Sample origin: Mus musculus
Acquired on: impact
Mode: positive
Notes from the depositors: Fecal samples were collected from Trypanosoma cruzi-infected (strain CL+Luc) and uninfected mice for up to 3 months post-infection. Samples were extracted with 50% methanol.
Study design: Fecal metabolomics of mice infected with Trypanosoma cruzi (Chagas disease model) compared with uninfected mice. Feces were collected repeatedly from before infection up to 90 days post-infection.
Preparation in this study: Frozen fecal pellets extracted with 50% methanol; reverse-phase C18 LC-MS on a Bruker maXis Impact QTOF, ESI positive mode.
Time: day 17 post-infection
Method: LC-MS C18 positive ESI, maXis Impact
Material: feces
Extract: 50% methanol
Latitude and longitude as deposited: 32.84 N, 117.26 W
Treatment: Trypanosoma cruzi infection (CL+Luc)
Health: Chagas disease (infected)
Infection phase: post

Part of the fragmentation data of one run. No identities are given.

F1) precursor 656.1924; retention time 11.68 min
ms2 = [(117.0948, 39), (447.2866, 44), (468.3069, 31), (489.3192, 34), (496.3310, 39), (505.3260, 37), (525.3528, 34), (554.3711, 35), (555.3652, 46), (656.1927, 999)]

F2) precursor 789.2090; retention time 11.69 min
ms2 = [(117.0953, 44), (175.1372, 37), (438.2915, 37), (446.2880, 37), (467.3142, 44), (475.3107, 41), (496.3313, 41), (504.3315, 39), (740.5132, 54), (789.2092, 999)]

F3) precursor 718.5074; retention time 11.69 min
ms2 = [(117.0955, 691), (175.1367, 658), (389.2540, 656), (409.2697, 677), (438.2921, 831), (447.2961, 999), (467.3122, 871), (505.3368, 753), (621.4218, 722), (679.4637, 694)]

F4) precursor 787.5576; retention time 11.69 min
ms2 = [(117.0952, 999), (175.1376, 790), (417.2699, 614), (438.2944, 664), (447.2936, 643), (475.3081, 853), (504.3320, 637), (562.3689, 615), (740.5098, 678), (784.5353, 607)]

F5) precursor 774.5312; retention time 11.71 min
ms2 = [(117.0950, 44), (395.2536, 45), (424.2743, 46), (438.2905, 40), (453.2969, 50), (511.3361, 41), (725.5001, 73), (725.8342, 103), (726.1688, 72), (774.5336, 999)]

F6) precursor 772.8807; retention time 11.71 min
ms2 = [(117.0948, 550), (453.2947, 417), (482.3137, 508), (725.5000, 874), (725.8306, 999), (726.1688, 522), (737.5040, 416), (769.5269, 592), (769.8622, 600), (770.1954, 562)]

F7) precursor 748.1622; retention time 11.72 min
ms2 = [(725.4995, 784), (725.8345, 999), (726.1687, 803), (726.5034, 390), (726.8383, 149), (744.5030, 131), (744.8414, 223), (745.1771, 142), (745.5135, 142), (745.8488, 65)]

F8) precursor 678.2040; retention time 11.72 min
ms2 = [(438.2918, 54), (447.2957, 62), (467.3121, 66), (491.3115, 54), (496.3331, 99), (525.3470, 93), (525.8547, 54), (554.3764, 63), (675.4503, 95), (678.2046, 999)]

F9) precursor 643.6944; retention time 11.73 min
ms2 = [(117.0953, 406), (424.2798, 401), (475.3133, 433), (489.3247, 460), (497.3310, 607), (640.4049, 879), (640.9146, 766), (641.4233, 999), (641.6790, 864), (641.9305, 971)]

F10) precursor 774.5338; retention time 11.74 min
ms2 = [(424.2740, 49), (438.2905, 40), (453.2964, 46), (467.3104, 45), (482.3163, 46), (496.3317, 47), (725.5015, 76), (725.8327, 81), (726.1702, 59), (774.5317, 999)]

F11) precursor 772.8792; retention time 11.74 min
ms2 = [(117.0946, 439), (175.1359, 417), (409.2693, 452), (453.2943, 450), (496.3304, 460), (511.3396, 422), (725.4987, 809), (725.8352, 999), (726.1652, 610), (737.5027, 430)]

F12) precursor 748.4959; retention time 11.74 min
ms2 = [(725.4990, 963), (725.8330, 999), (726.1673, 684), (726.5012, 341), (726.8354, 179), (727.1729, 69), (744.8412, 212), (745.1790, 285), (745.5116, 222), (745.8503, 105)]

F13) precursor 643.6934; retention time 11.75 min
ms2 = [(496.3297, 417), (518.3439, 409), (525.3544, 406), (525.8472, 302), (548.3563, 287), (640.4120, 999), (640.9095, 615), (641.4243, 592), (641.6813, 391), (641.9312, 470)]

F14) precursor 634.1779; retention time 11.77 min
ms2 = [(90.9812, 35), (117.0944, 29), (158.9666, 73), (226.9542, 182), (432.2702, 34), (630.6633, 38), (631.1676, 30), (631.4083, 67), (632.4062, 31), (634.1774, 999)]

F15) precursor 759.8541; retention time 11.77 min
ms2 = [(117.0945, 63), (389.2534, 42), (438.2948, 57), (467.3111, 51), (489.3212, 56), (518.3461, 43), (740.1725, 139), (740.5114, 148), (740.8429, 95), (759.8563, 999)]

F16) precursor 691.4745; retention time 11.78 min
ms2 = [(117.0959, 178), (175.1360, 223), (226.9539, 182), (677.9508, 166), (688.9559, 519), (689.2074, 999), (689.4572, 912), (689.7079, 470), (689.9606, 171), (691.4646, 172)]

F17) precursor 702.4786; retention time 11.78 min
ms2 = [(117.0953, 239), (175.1348, 201), (226.9544, 999), (447.2899, 199), (679.4625, 207), (698.9482, 359), (699.4576, 370), (699.9635, 344), (700.2085, 264), (700.4648, 278)]

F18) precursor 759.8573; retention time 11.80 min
ms2 = [(402.2650, 41), (409.2694, 43), (431.2821, 45), (447.2931, 46), (460.3027, 57), (467.3112, 60), (489.3222, 41), (740.1777, 73), (740.5080, 67), (759.8574, 999)]

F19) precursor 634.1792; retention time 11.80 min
ms2 = [(158.9674, 71), (226.9539, 139), (409.2672, 33), (467.3127, 36), (496.3324, 42), (525.3513, 41), (548.3643, 34), (631.4066, 94), (632.4131, 47), (634.1794, 999)]

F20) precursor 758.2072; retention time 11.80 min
ms2 = [(117.0948, 452), (175.1374, 423), (431.2834, 407), (447.2943, 436), (460.3044, 400), (489.3221, 426), (740.5059, 438), (754.8525, 584), (755.1880, 999), (755.5192, 813)]

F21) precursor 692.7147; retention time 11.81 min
ms2 = [(117.0956, 103), (175.1365, 62), (403.2504, 54), (417.2691, 52), (475.8104, 48), (689.2178, 151), (689.4615, 163), (689.7058, 50), (690.4601, 51), (692.7164, 999)]

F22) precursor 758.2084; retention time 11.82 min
ms2 = [(117.0953, 787), (431.2872, 559), (438.2909, 587), (460.3049, 643), (467.3126, 640), (489.3248, 608), (496.3346, 548), (754.8544, 692), (755.1850, 999), (755.5244, 773)]

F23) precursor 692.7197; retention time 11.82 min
ms2 = [(117.0965, 86), (175.1362, 52), (468.3026, 42), (490.3212, 42), (525.3570, 52), (592.3904, 44), (689.2146, 77), (689.4630, 84), (690.4680, 49), (692.7180, 999)]

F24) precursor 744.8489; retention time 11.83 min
ms2 = [(409.2703, 91), (438.2946, 95), (467.3136, 113), (725.5027, 505), (725.8379, 590), (726.1705, 326), (726.5095, 146), (741.1812, 305), (741.5155, 143), (744.8493, 999)]

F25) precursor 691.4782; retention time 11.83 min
ms2 = [(117.0957, 403), (177.1156, 319), (446.2854, 304), (482.3219, 311), (483.3157, 367), (554.3748, 371), (688.9608, 662), (689.2100, 805), (689.4597, 879), (691.4739, 999)]

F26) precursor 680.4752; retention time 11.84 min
ms2 = [(374.2326, 160), (453.2943, 138), (519.3391, 167), (677.4124, 482), (677.9575, 751), (678.2051, 999), (678.4555, 892), (678.7108, 421), (678.9623, 157), (680.4670, 299)]

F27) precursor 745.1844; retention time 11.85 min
ms2 = [(409.2710, 87), (438.2930, 85), (447.2975, 81), (467.3143, 81), (496.3346, 82), (725.5042, 247), (725.8369, 274), (726.1713, 143), (726.5072, 84), (745.1854, 999)]

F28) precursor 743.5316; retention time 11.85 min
ms2 = [(438.2911, 137), (467.3137, 164), (725.5033, 317), (725.8395, 341), (726.1734, 131), (740.1784, 627), (740.5126, 999), (740.8477, 638), (741.1801, 341), (741.5170, 160)]

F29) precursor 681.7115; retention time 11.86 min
ms2 = [(417.2678, 47), (468.3045, 43), (526.3468, 35), (533.3510, 44), (678.2048, 103), (678.4576, 117), (678.7114, 75), (678.9531, 40), (679.4526, 37), (681.7125, 999)]

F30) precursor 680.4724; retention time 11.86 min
ms2 = [(133.0903, 227), (533.3531, 234), (554.3771, 237), (677.4110, 916), (677.9488, 611), (678.2109, 719), (678.4565, 999), (678.7062, 452), (678.9586, 265), (680.4771, 426)]

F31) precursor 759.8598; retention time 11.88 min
ms2 = [(431.2829, 38), (438.2918, 39), (447.2961, 43), (460.3048, 43), (467.3132, 39), (489.3250, 45), (496.3335, 39), (518.3472, 47), (737.5096, 38), (759.8595, 999)]

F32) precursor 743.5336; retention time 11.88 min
ms2 = [(409.2707, 268), (438.2925, 355), (467.3138, 321), (496.3344, 271), (725.5035, 399), (725.8366, 338), (740.1759, 640), (740.5109, 999), (740.8452, 566), (741.1829, 337)]

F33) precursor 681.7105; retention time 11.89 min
ms2 = [(117.0964, 41), (388.2472, 34), (395.2562, 34), (496.3297, 34), (505.3342, 35), (548.3643, 34), (554.3796, 34), (678.2017, 79), (678.4553, 96), (681.7120, 999)]

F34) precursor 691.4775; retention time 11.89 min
ms2 = [(117.0952, 594), (496.3375, 441), (563.3782, 448), (641.9388, 432), (670.9550, 999), (671.2041, 444), (671.4516, 477), (688.4608, 482), (689.2124, 544), (689.4588, 746)]

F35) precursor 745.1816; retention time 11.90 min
ms2 = [(409.2713, 74), (438.2913, 76), (447.2947, 60), (467.3117, 92), (496.3324, 75), (525.3527, 63), (725.5022, 66), (725.8358, 65), (737.5027, 71), (745.1830, 999)]

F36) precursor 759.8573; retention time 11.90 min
ms2 = [(431.2815, 41), (438.2916, 42), (447.2945, 31), (460.3047, 45), (467.3112, 45), (489.3241, 39), (496.3341, 38), (518.3448, 35), (547.3652, 30), (759.8583, 999)]

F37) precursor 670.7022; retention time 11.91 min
ms2 = [(117.0954, 38), (395.2513, 44), (424.2757, 38), (475.3096, 45), (666.9590, 37), (667.2006, 110), (667.4509, 99), (667.7011, 121), (667.9468, 45), (670.7027, 999)]

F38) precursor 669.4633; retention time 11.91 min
ms2 = [(117.0964, 173), (226.9531, 327), (381.2382, 164), (453.2972, 208), (666.4468, 196), (666.9440, 573), (667.2000, 999), (667.4481, 992), (667.6966, 363), (667.9498, 190)]

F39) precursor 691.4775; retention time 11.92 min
ms2 = [(115.0798, 390), (157.1281, 536), (226.9531, 469), (467.3101, 450), (496.3353, 449), (670.9581, 707), (671.1963, 657), (689.2109, 434), (689.4549, 864), (691.4777, 999)]

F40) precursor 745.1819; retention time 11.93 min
ms2 = [(409.2706, 69), (438.2905, 83), (447.2942, 56), (467.3120, 83), (496.3316, 75), (505.3364, 49), (525.3531, 56), (679.4624, 53), (737.5032, 63), (745.1815, 999)]

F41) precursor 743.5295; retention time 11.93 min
ms2 = [(409.2690, 670), (438.2896, 924), (447.2943, 767), (467.3109, 999), (496.3329, 708), (505.3352, 610), (525.3523, 594), (679.4615, 681), (737.5041, 770), (740.5080, 932)]

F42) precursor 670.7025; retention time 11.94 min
ms2 = [(395.2501, 35), (417.2656, 34), (446.2898, 39), (447.2958, 33), (482.3160, 37), (562.3705, 35), (667.1989, 65), (667.4483, 97), (667.6956, 51), (670.7010, 999)]

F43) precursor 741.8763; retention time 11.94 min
ms2 = [(409.2702, 813), (438.2900, 971), (447.2956, 723), (467.3106, 999), (496.3332, 877), (505.3348, 547), (525.3527, 718), (554.3765, 528), (679.4600, 680), (737.5023, 731)]

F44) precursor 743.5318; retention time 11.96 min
ms2 = [(409.2713, 790), (438.2922, 999), (447.2962, 752), (467.3123, 939), (496.3340, 871), (525.3557, 747), (621.4224, 688), (679.4644, 637), (737.5048, 847), (740.5057, 647)]

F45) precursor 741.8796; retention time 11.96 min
ms2 = [(409.2701, 741), (438.2918, 860), (447.2956, 595), (467.3129, 999), (496.3336, 898), (505.3380, 581), (525.3555, 659), (621.4225, 591), (679.4633, 567), (737.5056, 706)]

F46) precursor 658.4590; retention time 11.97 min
ms2 = [(417.2661, 113), (460.3047, 111), (475.3034, 118), (505.3347, 114), (642.4236, 116), (655.9409, 757), (656.1918, 999), (656.4451, 810), (656.6974, 359), (656.9443, 320)]

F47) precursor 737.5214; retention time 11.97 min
ms2 = [(117.0954, 883), (175.1375, 793), (389.2532, 918), (409.2708, 783), (438.2916, 884), (447.2968, 994), (467.3130, 999), (496.3333, 875), (505.3404, 808), (621.4221, 829)]

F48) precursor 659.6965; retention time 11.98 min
ms2 = [(388.2534, 45), (417.2723, 33), (424.2752, 42), (453.3038, 41), (533.3534, 39), (656.1937, 138), (656.4438, 108), (656.6926, 86), (656.9391, 46), (659.6971, 999)]

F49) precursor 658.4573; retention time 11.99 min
ms2 = [(409.2741, 147), (446.2942, 257), (453.2960, 165), (475.3059, 158), (562.3737, 169), (655.9423, 904), (656.1960, 999), (656.4463, 761), (656.6937, 480), (656.9490, 152)]

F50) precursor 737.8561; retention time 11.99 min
ms2 = [(117.0954, 999), (409.2708, 688), (438.2910, 816), (447.2955, 776), (467.3132, 974), (496.3339, 783), (505.3383, 709), (525.3550, 669), (563.3786, 633), (679.4648, 640)]

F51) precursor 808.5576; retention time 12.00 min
ms2 = [(446.2908, 37), (447.2967, 37), (475.3116, 37), (496.3329, 35), (504.3306, 47), (533.3514, 36), (745.1835, 37), (759.5296, 41), (759.8568, 50), (808.5587, 999)]

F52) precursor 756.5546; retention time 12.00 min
ms2 = [(117.0950, 904), (375.2398, 679), (402.2629, 887), (409.2703, 773), (431.2828, 829), (438.2911, 999), (460.3067, 917), (467.3131, 821), (489.3276, 932), (496.3324, 767)]

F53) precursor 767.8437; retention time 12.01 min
ms2 = [(226.9549, 58), (744.8481, 871), (745.1815, 999), (745.5172, 731), (745.8520, 343), (746.1842, 141), (764.1849, 103), (764.5262, 108), (764.8613, 69), (765.1942, 71)]

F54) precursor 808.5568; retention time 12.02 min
ms2 = [(117.0945, 43), (175.1375, 46), (438.2932, 40), (446.2902, 47), (447.2956, 35), (475.3089, 49), (496.3313, 47), (533.3507, 40), (759.8569, 58), (808.5564, 999)]

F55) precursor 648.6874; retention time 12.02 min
ms2 = [(417.2669, 58), (482.3194, 69), (644.9398, 60), (645.1833, 376), (645.4401, 340), (645.6855, 209), (645.9428, 85), (646.4352, 131), (646.9348, 107), (648.6878, 999)]

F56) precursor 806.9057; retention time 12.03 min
ms2 = [(117.0951, 999), (175.1369, 529), (417.2669, 590), (446.2853, 538), (447.2938, 558), (467.3131, 634), (504.3310, 531), (737.5026, 636), (759.5161, 580), (759.8577, 571)]

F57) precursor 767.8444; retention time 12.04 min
ms2 = [(226.9556, 53), (744.8482, 804), (745.1825, 999), (745.5187, 711), (745.8505, 331), (746.1865, 177), (746.5203, 55), (764.1883, 161), (764.5231, 130), (764.8586, 72)]

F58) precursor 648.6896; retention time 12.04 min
ms2 = [(424.2717, 64), (446.2895, 58), (540.3675, 57), (644.9317, 64), (645.1883, 269), (645.4375, 258), (645.6856, 159), (645.9385, 76), (646.4374, 100), (648.6876, 999)]

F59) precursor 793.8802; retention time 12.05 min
ms2 = [(117.0962, 58), (438.2909, 59), (467.3102, 50), (511.3360, 51), (569.3791, 44), (737.5001, 43), (744.8506, 140), (745.1833, 171), (745.5159, 100), (793.8807, 999)]

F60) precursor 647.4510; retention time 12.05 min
ms2 = [(226.9527, 116), (446.2936, 116), (475.3084, 151), (482.3229, 125), (637.4182, 139), (644.9380, 999), (645.1850, 967), (645.4387, 979), (645.6900, 371), (645.9396, 266)]

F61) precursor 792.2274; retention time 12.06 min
ms2 = [(117.0948, 497), (175.1352, 438), (419.2659, 428), (438.2911, 464), (447.2930, 418), (453.2967, 417), (511.3409, 734), (744.8481, 824), (745.1805, 999), (745.5189, 668)]

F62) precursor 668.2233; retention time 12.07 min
ms2 = [(117.0944, 658), (158.9673, 645), (226.9545, 999), (447.2873, 867), (467.3128, 836), (496.3284, 718), (525.3515, 978), (563.3591, 703), (648.6914, 833), (648.9367, 721)]

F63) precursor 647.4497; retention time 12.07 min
ms2 = [(395.2515, 171), (438.2911, 218), (453.3003, 188), (475.3103, 127), (489.3220, 165), (644.9310, 468), (645.1824, 999), (645.4362, 812), (645.6794, 339), (645.9348, 210)]

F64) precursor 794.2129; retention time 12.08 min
ms2 = [(424.2762, 74), (453.2952, 62), (467.3126, 67), (482.3165, 89), (496.3330, 70), (540.3546, 66), (744.8474, 112), (745.1815, 174), (745.5145, 104), (794.2144, 999)]

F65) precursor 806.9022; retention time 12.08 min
ms2 = [(117.0954, 999), (417.2685, 635), (438.2920, 629), (447.2914, 532), (467.8103, 550), (475.3052, 705), (504.3291, 564), (533.3489, 628), (562.3712, 534), (795.5521, 588)]

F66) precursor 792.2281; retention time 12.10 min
ms2 = [(117.0941, 941), (175.1371, 886), (395.2538, 654), (424.2713, 732), (467.3134, 794), (482.3141, 759), (737.5038, 682), (744.8482, 999), (745.1879, 909), (745.5210, 674)]

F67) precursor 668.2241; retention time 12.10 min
ms2 = [(117.0948, 883), (158.9680, 732), (226.9544, 941), (389.2510, 734), (438.2881, 930), (496.3285, 999), (525.3518, 912), (554.3733, 732), (648.4324, 760), (648.9391, 912)]

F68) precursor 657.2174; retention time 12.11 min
ms2 = [(117.0952, 679), (409.2696, 731), (431.2804, 763), (438.2899, 913), (454.2875, 699), (483.3089, 666), (496.3316, 999), (525.3486, 705), (570.3675, 648), (621.4185, 700)]

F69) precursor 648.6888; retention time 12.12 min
ms2 = [(117.0947, 45), (157.1263, 42), (175.1368, 41), (409.2719, 40), (467.3120, 70), (468.3045, 35), (482.3128, 36), (496.3374, 35), (645.1824, 40), (648.6885, 999)]

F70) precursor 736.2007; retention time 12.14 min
ms2 = [(117.0947, 745), (175.1369, 663), (389.2522, 643), (438.2893, 615), (447.2953, 999), (467.3082, 843), (505.3347, 628), (525.3533, 538), (621.4153, 519), (679.4576, 570)]

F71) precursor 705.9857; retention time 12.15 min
ms2 = [(117.0951, 693), (133.0906, 676), (175.1361, 539), (446.2880, 458), (447.2852, 522), (703.4749, 958), (703.7225, 956), (703.9711, 999), (704.2226, 637), (704.4698, 582)]

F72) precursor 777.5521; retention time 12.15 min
ms2 = [(117.0944, 515), (438.2928, 378), (447.2915, 427), (496.3273, 394), (759.5233, 361), (759.8561, 383), (774.1980, 798), (774.5309, 999), (774.8625, 412), (775.1991, 451)]

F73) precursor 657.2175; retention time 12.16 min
ms2 = [(117.0951, 813), (409.2673, 999), (438.2927, 516), (460.3055, 553), (467.3110, 805), (467.8157, 679), (496.3317, 745), (512.3356, 565), (525.3513, 837), (554.3745, 536)]

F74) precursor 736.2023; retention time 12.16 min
ms2 = [(117.0946, 999), (175.1357, 804), (389.2519, 616), (409.2692, 720), (438.2917, 736), (447.2967, 980), (467.3093, 926), (496.3318, 592), (525.3536, 569), (563.3757, 605)]

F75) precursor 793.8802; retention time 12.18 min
ms2 = [(117.0948, 52), (175.1375, 43), (438.2923, 45), (453.2940, 50), (482.3161, 48), (496.3340, 41), (511.3351, 48), (525.3527, 41), (745.1810, 42), (793.8797, 999)]

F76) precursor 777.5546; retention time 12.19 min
ms2 = [(117.0955, 877), (409.2666, 597), (438.2892, 715), (467.3117, 679), (489.3237, 725), (737.5011, 614), (759.8622, 606), (774.1946, 945), (774.5374, 999), (774.8737, 698)]

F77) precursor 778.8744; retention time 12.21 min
ms2 = [(117.0951, 126), (431.2840, 66), (467.3119, 98), (496.3329, 82), (525.3524, 68), (665.4486, 67), (759.5240, 77), (759.8542, 89), (760.1849, 67), (778.8693, 999)]

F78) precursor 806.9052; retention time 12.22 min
ms2 = [(99.0836, 704), (117.0944, 933), (175.1368, 999), (388.2503, 555), (438.2884, 638), (475.3176, 635), (505.3358, 718), (533.3496, 630), (562.3745, 595), (695.4555, 534)]

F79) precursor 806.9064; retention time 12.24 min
ms2 = [(89.0619, 594), (175.1380, 999), (389.2539, 677), (417.2662, 738), (446.2870, 588), (447.2995, 699), (504.3225, 638), (504.8420, 583), (621.4158, 660), (695.4669, 916)]

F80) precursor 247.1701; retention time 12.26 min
ms2 = [(83.0640, 38), (107.0651, 89), (124.0910, 999), (125.0938, 83), (148.0911, 235), (165.1168, 105), (189.1184, 30)]
